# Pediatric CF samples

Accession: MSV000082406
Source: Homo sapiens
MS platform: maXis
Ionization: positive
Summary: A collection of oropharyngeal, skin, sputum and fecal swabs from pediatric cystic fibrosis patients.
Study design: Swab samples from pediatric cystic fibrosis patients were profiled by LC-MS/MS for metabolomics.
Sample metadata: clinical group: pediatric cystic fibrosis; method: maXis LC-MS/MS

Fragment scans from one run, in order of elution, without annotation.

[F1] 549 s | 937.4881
Peak: 133.0820 / 8
Peak: 159.1002 / 5
Peak: 309.2762 / 7
Peak: 311.2914 / 3
Peak: 365.1331 / 4
Peak: 495.1880 / 3
Peak: 595.3416 / 100
Peak: 596.3456 / 30
Peak: 597.3479 / 7
Peak: 937.4774 / 15

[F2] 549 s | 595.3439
Peak: 257.0285 / 3
Peak: 258.0292 / 3
Peak: 465.2034 / 5
Peak: 481.2033 / 2
Peak: 537.2601 / 5
Peak: 539.2796 / 18
Peak: 540.2888 / 4
Peak: 541.2874 / 2
Peak: 593.3275 / 12
Peak: 595.3437 / 100

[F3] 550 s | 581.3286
Peak: 305.1354 / 14
Peak: 379.2005 / 5
Peak: 407.2070 / 15
Peak: 408.2080 / 5
Peak: 479.2589 / 26
Peak: 481.2714 / 7
Peak: 507.2420 / 5
Peak: 525.2585 / 13
Peak: 578.3801 / 5
Peak: 581.3271 / 100

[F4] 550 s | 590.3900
Peak: 183.0283 / 7
Peak: 190.9935 / 8
Peak: 209.0055 / 31
Peak: 211.0204 / 14
Peak: 236.9996 / 19
Peak: 239.0155 / 21
Peak: 255.0111 / 29
Peak: 257.0265 / 100
Peak: 258.0305 / 14
Peak: 537.2643 / 13

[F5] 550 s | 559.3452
Peak: 171.0267 / 100
Peak: 178.9909 / 15
Peak: 179.1419 / 12
Peak: 207.1308 / 18
Peak: 227.0918 / 17
Peak: 243.0087 / 37
Peak: 253.0701 / 16
Peak: 556.4290 / 16
Peak: 557.3793 / 16
Peak: 557.4397 / 18

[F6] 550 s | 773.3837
Peak: 175.1284 / 4
Peak: 184.0702 / 100
Peak: 185.0721 / 11
Peak: 269.1338 / 3
Peak: 337.1138 / 4
Peak: 487.1641 / 9
Peak: 699.3083 / 7
Peak: 769.5716 / 3
Peak: 771.5672 / 4
Peak: 773.3835 / 68

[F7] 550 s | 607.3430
Peak: 209.0760 / 8
Peak: 327.2241 / 9
Peak: 497.2086 / 9
Peak: 551.2877 / 19
Peak: 552.2912 / 8
Peak: 553.2610 / 7
Peak: 605.3272 / 7
Peak: 605.3779 / 9
Peak: 605.4244 / 7
Peak: 607.3441 / 100

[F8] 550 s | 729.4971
Peak: 117.0865 / 56
Peak: 184.0704 / 30
Peak: 215.1403 / 40
Peak: 233.1729 / 31
Peak: 273.1829 / 43
Peak: 389.2469 / 62
Peak: 447.2956 / 38
Peak: 505.3353 / 34
Peak: 727.5114 / 31
Peak: 729.5010 / 100

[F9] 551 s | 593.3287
Peak: 183.0216 / 9
Peak: 199.1297 / 12
Peak: 211.0215 / 11
Peak: 257.0254 / 69
Peak: 258.0298 / 9
Peak: 481.2003 / 19
Peak: 491.2751 / 10
Peak: 537.2639 / 54
Peak: 539.2843 / 28
Peak: 593.3291 / 100

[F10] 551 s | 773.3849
Peak: 133.0840 / 4
Peak: 184.0699 / 100
Peak: 185.0746 / 4
Peak: 527.2387 / 3
Peak: 643.2554 / 3
Peak: 717.3196 / 4
Peak: 718.3389 / 4
Peak: 770.5097 / 4
Peak: 771.5865 / 3
Peak: 773.3809 / 48

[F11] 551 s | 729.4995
Peak: 117.0860 / 33
Peak: 157.1188 / 35
Peak: 175.1294 / 33
Peak: 186.1203 / 54
Peak: 233.1730 / 38
Peak: 389.2510 / 56
Peak: 447.2935 / 32
Peak: 505.3351 / 36
Peak: 563.3720 / 31
Peak: 729.5005 / 100

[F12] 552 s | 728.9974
Peak: 117.0891 / 17
Peak: 175.1281 / 21
Peak: 291.2128 / 14
Peak: 389.2546 / 17
Peak: 447.2897 / 19
Peak: 505.3344 / 21
Peak: 563.3809 / 13
Peak: 679.4562 / 14
Peak: 727.4958 / 19
Peak: 729.0001 / 100

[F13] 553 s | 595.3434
Peak: 199.1280 / 9
Peak: 239.1467 / 7
Peak: 265.2338 / 7
Peak: 463.1839 / 11
Peak: 537.2615 / 17
Peak: 538.2640 / 8
Peak: 539.2853 / 9
Peak: 540.2864 / 7
Peak: 593.3274 / 45
Peak: 595.3442 / 100

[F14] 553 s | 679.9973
Peak: 87.0423 / 17
Peak: 175.1346 / 21
Peak: 203.1226 / 33
Peak: 233.1746 / 36
Peak: 309.2779 / 28
Peak: 319.2087 / 20
Peak: 337.1018 / 62
Peak: 338.1129 / 22
Peak: 365.1330 / 100
Peak: 677.3870 / 32

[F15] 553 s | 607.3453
Peak: 121.1055 / 11
Peak: 265.1385 / 13
Peak: 327.2184 / 11
Peak: 366.1314 / 11
Peak: 477.2090 / 11
Peak: 549.2546 / 11
Peak: 551.2790 / 25
Peak: 605.3304 / 26
Peak: 605.3880 / 17
Peak: 607.3406 / 100

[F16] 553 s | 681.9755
Peak: 87.0394 / 9
Peak: 175.1304 / 4
Peak: 229.0312 / 5
Peak: 337.1047 / 10
Peak: 365.1338 / 16
Peak: 366.1357 / 8
Peak: 401.2112 / 5
Peak: 509.4106 / 4
Peak: 679.4013 / 100
Peak: 680.4059 / 62

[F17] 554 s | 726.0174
Peak: 115.0691 / 78
Peak: 117.0859 / 100
Peak: 157.1174 / 54
Peak: 175.1325 / 98
Peak: 215.1459 / 51
Peak: 233.1721 / 94
Peak: 445.2747 / 46
Peak: 447.2923 / 42
Peak: 505.3326 / 43
Peak: 723.4751 / 45

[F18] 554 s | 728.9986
Peak: 117.0865 / 27
Peak: 175.1314 / 50
Peak: 389.2444 / 32
Peak: 447.2935 / 48
Peak: 563.3757 / 43
Peak: 621.4183 / 25
Peak: 725.4817 / 32
Peak: 726.4935 / 33
Peak: 727.4772 / 94
Peak: 728.9995 / 100

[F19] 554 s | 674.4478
Peak: 249.0800 / 14
Peak: 277.0685 / 30
Peak: 279.1224 / 17
Peak: 305.0638 / 100
Peak: 306.0697 / 17
Peak: 323.0738 / 54
Peak: 351.1383 / 14
Peak: 379.1409 / 51
Peak: 380.1376 / 15
Peak: 407.1986 / 36

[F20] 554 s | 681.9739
Peak: 117.0885 / 8
Peak: 289.0907 / 8
Peak: 327.1433 / 7
Peak: 337.1043 / 15
Peak: 345.1521 / 10
Peak: 365.1331 / 23
Peak: 366.1360 / 10
Peak: 401.2149 / 19
Peak: 679.4025 / 100
Peak: 680.4114 / 72

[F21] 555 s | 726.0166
Peak: 115.0722 / 100
Peak: 117.0860 / 68
Peak: 175.1315 / 42
Peak: 186.1213 / 31
Peak: 214.1371 / 32
Peak: 233.1713 / 71
Peak: 445.2761 / 30
Peak: 503.3133 / 34
Peak: 723.3949 / 29
Peak: 723.4752 / 65

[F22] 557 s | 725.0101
Peak: 115.0692 / 74
Peak: 117.0866 / 59
Peak: 175.1285 / 84
Peak: 184.0690 / 47
Peak: 233.1718 / 86
Peak: 289.1967 / 57
Peak: 291.2125 / 59
Peak: 621.4222 / 52
Peak: 723.3972 / 100
Peak: 723.4721 / 68

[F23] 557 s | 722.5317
Peak: 115.0714 / 100
Peak: 117.0850 / 53
Peak: 157.1173 / 28
Peak: 175.1314 / 43
Peak: 184.0705 / 68
Peak: 185.1131 / 43
Peak: 233.1722 / 40
Peak: 291.2216 / 28
Peak: 503.3089 / 32
Peak: 720.5926 / 30

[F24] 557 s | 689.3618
Peak: 169.0086 / 10
Peak: 197.0028 / 11
Peak: 423.1930 / 8
Peak: 479.2574 / 39
Peak: 480.2543 / 16
Peak: 497.2749 / 20
Peak: 633.2955 / 14
Peak: 687.4378 / 19
Peak: 687.4885 / 21
Peak: 689.3608 / 100

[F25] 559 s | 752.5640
Peak: 117.0873 / 54
Peak: 157.1197 / 38
Peak: 175.1305 / 100
Peak: 184.0717 / 29
Peak: 233.1734 / 65
Peak: 273.1820 / 19
Peak: 291.2130 / 28
Peak: 407.3011 / 21
Peak: 447.2859 / 19
Peak: 679.4617 / 23

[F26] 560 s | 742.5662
Peak: 117.0879 / 16
Peak: 184.0721 / 40
Peak: 227.1971 / 17
Peak: 243.2117 / 14
Peak: 260.2342 / 27
Peak: 306.2785 / 56
Peak: 311.2908 / 100
Peak: 312.2949 / 24
Peak: 560.5027 / 12
Peak: 742.5746 / 12

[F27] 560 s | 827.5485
Peak: 133.0824 / 8
Peak: 177.1076 / 14
Peak: 184.0701 / 100
Peak: 309.2834 / 12
Peak: 327.1162 / 8
Peak: 337.1058 / 9
Peak: 824.5340 / 8
Peak: 825.5312 / 16
Peak: 825.5893 / 10
Peak: 827.5430 / 69

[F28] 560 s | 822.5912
Peak: 184.0698 / 100
Peak: 185.0712 / 11
Peak: 215.1232 / 35
Peak: 309.2772 / 45
Peak: 310.2806 / 22
Peak: 347.2047 / 12
Peak: 761.5602 / 14
Peak: 763.5514 / 13
Peak: 819.4557 / 15
Peak: 820.9963 / 11

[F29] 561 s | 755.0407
Peak: 117.0867 / 91
Peak: 157.1180 / 37
Peak: 175.1299 / 100
Peak: 184.0708 / 53
Peak: 186.1220 / 39
Peak: 233.1720 / 100
Peak: 291.2118 / 33
Peak: 349.2566 / 26
Peak: 389.2522 / 33
Peak: 505.3333 / 38

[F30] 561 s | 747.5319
Peak: 117.0849 / 21
Peak: 157.1187 / 26
Peak: 175.1299 / 62
Peak: 184.0706 / 100
Peak: 233.1732 / 40
Peak: 291.2123 / 24
Peak: 365.1354 / 25
Peak: 745.3917 / 35
Peak: 745.4692 / 20
Peak: 745.5280 / 44

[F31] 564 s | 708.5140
Peak: 117.0882 / 14
Peak: 175.1272 / 29
Peak: 203.1219 / 32
Peak: 291.2235 / 18
Peak: 319.2072 / 11
Peak: 325.1960 / 14
Peak: 365.1313 / 25
Peak: 705.3739 / 100
Peak: 705.5520 / 13
Peak: 706.3859 / 33

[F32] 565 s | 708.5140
Peak: 157.1185 / 13
Peak: 175.1255 / 10
Peak: 203.1229 / 23
Peak: 261.1590 / 14
Peak: 339.2888 / 10
Peak: 365.1264 / 39
Peak: 705.3792 / 100
Peak: 705.4459 / 32
Peak: 706.3855 / 39
Peak: 706.4527 / 17

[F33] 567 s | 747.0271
Peak: 97.0596 / 11
Peak: 133.0785 / 9
Peak: 175.1304 / 15
Peak: 184.0691 / 100
Peak: 233.1721 / 32
Peak: 291.2079 / 11
Peak: 313.2686 / 11
Peak: 447.2866 / 11
Peak: 744.5073 / 17
Peak: 745.4402 / 15

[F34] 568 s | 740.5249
Peak: 133.0837 / 15
Peak: 169.1194 / 9
Peak: 197.1582 / 11
Peak: 304.2610 / 9
Peak: 306.2757 / 100
Peak: 307.2801 / 27
Peak: 337.2720 / 14
Peak: 599.5145 / 11
Peak: 600.5093 / 8
Peak: 737.5754 / 9

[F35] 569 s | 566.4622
Peak: 126.0968 / 7
Peak: 149.1308 / 14
Peak: 200.1443 / 7
Peak: 235.1229 / 7
Peak: 265.2482 / 10
Peak: 310.2545 / 7
Peak: 311.2572 / 9
Peak: 311.2915 / 100
Peak: 312.2909 / 34
Peak: 407.3111 / 8

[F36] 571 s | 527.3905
Peak: 107.0830 / 11
Peak: 109.0608 / 7
Peak: 137.1305 / 8
Peak: 177.1236 / 8
Peak: 225.1029 / 7
Peak: 368.3049 / 7
Peak: 428.3607 / 7
Peak: 481.3622 / 7
Peak: 525.4085 / 17
Peak: 527.3859 / 100

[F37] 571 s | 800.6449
Peak: 87.0392 / 8
Peak: 117.0888 / 6
Peak: 184.0712 / 100
Peak: 185.0756 / 10
Peak: 365.1335 / 6
Peak: 401.3325 / 6
Peak: 619.4630 / 9
Peak: 797.4432 / 6
Peak: 797.5621 / 7
Peak: 800.6429 / 6

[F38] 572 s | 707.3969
Peak: 295.0034 / 3
Peak: 296.0116 / 2
Peak: 313.0171 / 2
Peak: 314.0197 / 3
Peak: 315.0245 / 3
Peak: 365.1368 / 4
Peak: 577.2644 / 4
Peak: 651.3333 / 15
Peak: 652.3452 / 4
Peak: 707.3977 / 100

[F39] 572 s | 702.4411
Peak: 223.0233 / 23
Peak: 248.9988 / 24
Peak: 267.0112 / 24
Peak: 277.0001 / 14
Peak: 295.0069 / 100
Peak: 296.0099 / 18
Peak: 313.0155 / 83
Peak: 314.0241 / 11
Peak: 369.0789 / 23
Peak: 425.1408 / 16

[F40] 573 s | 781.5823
Peak: 117.0867 / 49
Peak: 157.1183 / 37
Peak: 175.1294 / 100
Peak: 184.0699 / 49
Peak: 186.1203 / 37
Peak: 233.1708 / 74
Peak: 273.1867 / 31
Peak: 291.2135 / 39
Peak: 407.2993 / 39
Peak: 781.5708 / 41

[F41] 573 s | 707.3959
Peak: 193.1171 / 3
Peak: 295.0036 / 6
Peak: 333.0364 / 12
Peak: 365.1414 / 7
Peak: 367.3117 / 4
Peak: 577.2604 / 6
Peak: 595.2719 / 4
Peak: 651.3324 / 14
Peak: 705.3845 / 6
Peak: 707.3971 / 100

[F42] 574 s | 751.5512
Peak: 115.0720 / 42
Peak: 117.0847 / 14
Peak: 133.0833 / 22
Peak: 157.0886 / 16
Peak: 157.1185 / 13
Peak: 175.1289 / 17
Peak: 184.0709 / 100
Peak: 233.1720 / 24
Peak: 239.1476 / 15
Peak: 337.1016 / 23

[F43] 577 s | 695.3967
Peak: 521.3101 / 6
Peak: 565.2607 / 10
Peak: 593.3272 / 18
Peak: 599.3656 / 6
Peak: 621.3224 / 6
Peak: 639.3339 / 10
Peak: 693.3807 / 15
Peak: 693.4513 / 10
Peak: 693.5628 / 12
Peak: 695.3977 / 100

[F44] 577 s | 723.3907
Peak: 117.0863 / 7
Peak: 175.1319 / 15
Peak: 184.0719 / 10
Peak: 333.0352 / 81
Peak: 389.0979 / 21
Peak: 445.1623 / 12
Peak: 519.2306 / 9
Peak: 667.3198 / 11
Peak: 721.4102 / 11
Peak: 723.3896 / 100

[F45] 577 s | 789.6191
Peak: 104.1032 / 1
Peak: 184.0703 / 100
Peak: 185.0732 / 8
Peak: 186.0791 / 1
Peak: 309.2752 / 3
Peak: 786.5392 / 37
Peak: 787.0408 / 44
Peak: 787.5463 / 26
Peak: 788.0441 / 11
Peak: 789.6216 / 3

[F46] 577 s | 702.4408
Peak: 223.0197 / 21
Peak: 249.0013 / 23
Peak: 267.0106 / 22
Peak: 295.0067 / 70
Peak: 297.0216 / 96
Peak: 313.0179 / 55
Peak: 315.0317 / 100
Peak: 369.0813 / 20
Peak: 371.0940 / 29
Peak: 427.1575 / 12

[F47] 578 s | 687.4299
Peak: 223.0188 / 10
Peak: 225.0330 / 11
Peak: 229.0298 / 10
Peak: 279.0120 / 13
Peak: 295.0046 / 18
Peak: 297.0204 / 100
Peak: 313.0185 / 11
Peak: 315.0323 / 68
Peak: 371.0936 / 15
Peak: 685.4893 / 13

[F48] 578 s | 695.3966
Peak: 133.0816 / 7
Peak: 291.2223 / 5
Peak: 365.1367 / 5
Peak: 521.2686 / 7
Peak: 594.3459 / 6
Peak: 621.3160 / 20
Peak: 693.3830 / 5
Peak: 693.4564 / 6
Peak: 693.5502 / 13
Peak: 695.3950 / 100

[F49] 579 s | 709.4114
Peak: 297.0220 / 2
Peak: 298.0257 / 2
Peak: 577.2573 / 2
Peak: 579.2760 / 4
Peak: 651.3336 / 7
Peak: 652.3391 / 2
Peak: 653.3484 / 8
Peak: 654.3544 / 2
Peak: 707.3967 / 42
Peak: 709.4117 / 100

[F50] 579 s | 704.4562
Peak: 225.0364 / 20
Peak: 249.0005 / 14
Peak: 295.0061 / 23
Peak: 297.0222 / 100
Peak: 298.0253 / 14
Peak: 313.0164 / 17
Peak: 315.0323 / 98
Peak: 371.0972 / 24
Peak: 427.1584 / 14
Peak: 651.3354 / 11

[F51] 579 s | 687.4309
Peak: 207.0259 / 11
Peak: 225.0358 / 16
Peak: 251.0193 / 15
Peak: 269.0261 / 13
Peak: 295.0082 / 11
Peak: 297.0211 / 100
Peak: 298.0251 / 10
Peak: 313.0140 / 10
Peak: 315.0327 / 69
Peak: 371.0912 / 10

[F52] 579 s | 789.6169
Peak: 184.0697 / 100
Peak: 185.0721 / 7
Peak: 309.2754 / 3
Peak: 785.5380 / 2
Peak: 786.0341 / 3
Peak: 786.5372 / 52
Peak: 787.0390 / 55
Peak: 787.5421 / 29
Peak: 788.0421 / 11
Peak: 789.6240 / 3

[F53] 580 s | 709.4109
Peak: 297.0222 / 2
Peak: 298.0229 / 2
Peak: 365.1331 / 2
Peak: 579.2775 / 5
Peak: 651.3346 / 5
Peak: 652.3391 / 2
Peak: 653.3477 / 12
Peak: 654.3522 / 4
Peak: 707.3947 / 40
Peak: 709.4102 / 100

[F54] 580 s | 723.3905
Peak: 117.0884 / 2
Peak: 184.0729 / 2
Peak: 333.0337 / 4
Peak: 424.2101 / 2
Peak: 555.2025 / 2
Peak: 611.2616 / 5
Peak: 667.3309 / 19
Peak: 668.3291 / 6
Peak: 721.4050 / 3
Peak: 723.3906 / 100

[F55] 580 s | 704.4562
Peak: 295.0044 / 23
Peak: 297.0219 / 100
Peak: 298.0259 / 12
Peak: 313.0163 / 17
Peak: 315.0315 / 81
Peak: 316.0366 / 11
Peak: 333.0378 / 12
Peak: 371.0959 / 25
Peak: 427.1573 / 12
Peak: 651.3331 / 11

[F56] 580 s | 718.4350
Peak: 239.0876 / 26
Peak: 267.0813 / 16
Peak: 295.1526 / 18
Peak: 311.0745 / 15
Peak: 323.1466 / 44
Peak: 367.1360 / 30
Peak: 397.2179 / 21
Peak: 423.2019 / 100
Peak: 424.2020 / 23
Peak: 497.2675 / 25

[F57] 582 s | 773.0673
Peak: 115.0722 / 20
Peak: 157.1188 / 18
Peak: 175.1295 / 49
Peak: 184.0704 / 100
Peak: 215.1617 / 16
Peak: 379.1727 / 15
Peak: 535.2535 / 18
Peak: 717.4412 / 16
Peak: 769.5959 / 26
Peak: 770.6080 / 28

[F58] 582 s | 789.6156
Peak: 184.0697 / 100
Peak: 185.0742 / 4
Peak: 186.0722 / 3
Peak: 309.2783 / 4
Peak: 785.5291 / 4
Peak: 786.0298 / 5
Peak: 786.5354 / 31
Peak: 787.0374 / 41
Peak: 787.5377 / 24
Peak: 788.0396 / 7

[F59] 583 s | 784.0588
Peak: 117.0875 / 29
Peak: 157.1164 / 23
Peak: 175.1293 / 51
Peak: 184.0705 / 100
Peak: 186.1193 / 33
Peak: 233.1724 / 53
Peak: 291.2141 / 25
Peak: 389.2543 / 24
Peak: 393.2961 / 40
Peak: 413.2717 / 25

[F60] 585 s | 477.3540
Peak: 133.1085 / 7
Peak: 139.1426 / 6
Peak: 149.1254 / 6
Peak: 150.1274 / 5
Peak: 219.2100 / 5
Peak: 273.2639 / 6
Peak: 307.1302 / 6
Peak: 363.3383 / 6
Peak: 475.2863 / 6
Peak: 477.3526 / 100
